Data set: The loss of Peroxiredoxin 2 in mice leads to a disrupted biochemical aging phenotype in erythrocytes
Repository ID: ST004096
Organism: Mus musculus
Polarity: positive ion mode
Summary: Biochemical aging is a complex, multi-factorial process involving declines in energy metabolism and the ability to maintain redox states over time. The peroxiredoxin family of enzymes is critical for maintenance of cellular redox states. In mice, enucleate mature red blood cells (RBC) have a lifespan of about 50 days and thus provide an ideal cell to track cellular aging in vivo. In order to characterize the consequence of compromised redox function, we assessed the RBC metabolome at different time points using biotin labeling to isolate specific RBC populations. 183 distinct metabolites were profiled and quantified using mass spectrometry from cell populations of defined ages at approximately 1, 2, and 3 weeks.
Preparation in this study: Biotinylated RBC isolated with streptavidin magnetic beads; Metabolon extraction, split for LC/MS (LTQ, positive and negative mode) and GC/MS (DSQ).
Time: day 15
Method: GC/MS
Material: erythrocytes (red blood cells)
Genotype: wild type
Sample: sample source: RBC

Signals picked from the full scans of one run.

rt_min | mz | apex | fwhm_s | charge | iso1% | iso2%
3.71 | 50.4 | 7.0e4 | 1 | - | - | -
3.72 | 218.8 | 1.9e5 | 2 | - | - | -
3.72 | 148.1 | 1.8e5 | 3 | - | - | -
3.72 | 130.2 | 7.4e4 | 3 | - | - | -
3.72 | 204.4 | 2.2e5 | 2 | - | - | -
3.72 | 71.2 | 2.2e5 | 2 | - | - | -
3.72 | 117.0 | 1.8e5 | 1 | - | - | -
3.72 | 174.2 | 1.6e5 | 2 | - | - | -
3.72 | 132.1 | 1.3e5 | 1 | - | - | -
3.72 | 149.1 | 1.1e5 | 3 | 1 | 15 | -
3.72 | 115.1 | 1.1e5 | 2 | - | - | -
3.72 | 218.0 | 8.8e4 | 1 | - | - | -
3.72 | 187.3 | 6.6e4 | 4 | - | - | -
3.73 | 92.9 | 7.4e4 | 3 | - | - | -
3.74 | 95.6 | 6.8e4 | 2 | - | - | -
3.74 | 100.2 | 2.1e5 | 1 | - | - | -
3.74 | 96.1 | 8.4e4 | 2 | - | - | -
3.74 | 66.1 | 6.6e4 | 2 | - | - | -
3.75 | 51.2 | 7.5e4 | 3 | - | - | -
3.77 | 79.1 | 6.4e4 | 2 | - | - | -
3.77 | 103.1 | 9.4e4 | 1 | - | - | -
3.77 | 115.1 | 8.1e4 | 1 | - | - | -
3.78 | 105.1 | 8.2e4 | 1 | - | - | -
3.78 | 104.1 | 7.2e4 | 2 | - | - | -
3.79 | 141.1 | 1.1e5 | 5 | - | - | -
3.81 | 188.4 | 1.6e5 | 3 | - | - | -
3.82 | 84.1 | 9.8e4 | 1 | - | - | -
3.83 | 116.1 | 1.6e5 | 1 | - | - | -
3.83 | 131.3 | 1.1e5 | 2 | - | - | -
3.83 | 145.1 | 6.5e4 | 1 | - | - | -
3.83 | 131.0 | 8.6e4 | 7 | - | - | -
3.84 | 78.0 | 1.0e5 | 6 | - | - | -
3.85 | 71.0 | 1.2e5 | 2 | - | - | -
3.85 | 117.1 | 8.1e4 | 1 | - | - | -
3.86 | 114.1 | 6.7e4 | 1 | - | - | -
3.86 | 142.2 | 7.0e4 | 1 | - | - | -
3.87 | 209.2 | 8.6e4 | 5 | - | - | -
3.88 | 205.6 | 7.1e4 | 2 | - | - | -
3.88 | 99.6 | 2.9e5 | 2 | - | - | -
3.88 | 68.1 | 1.7e5 | 2 | - | - | -
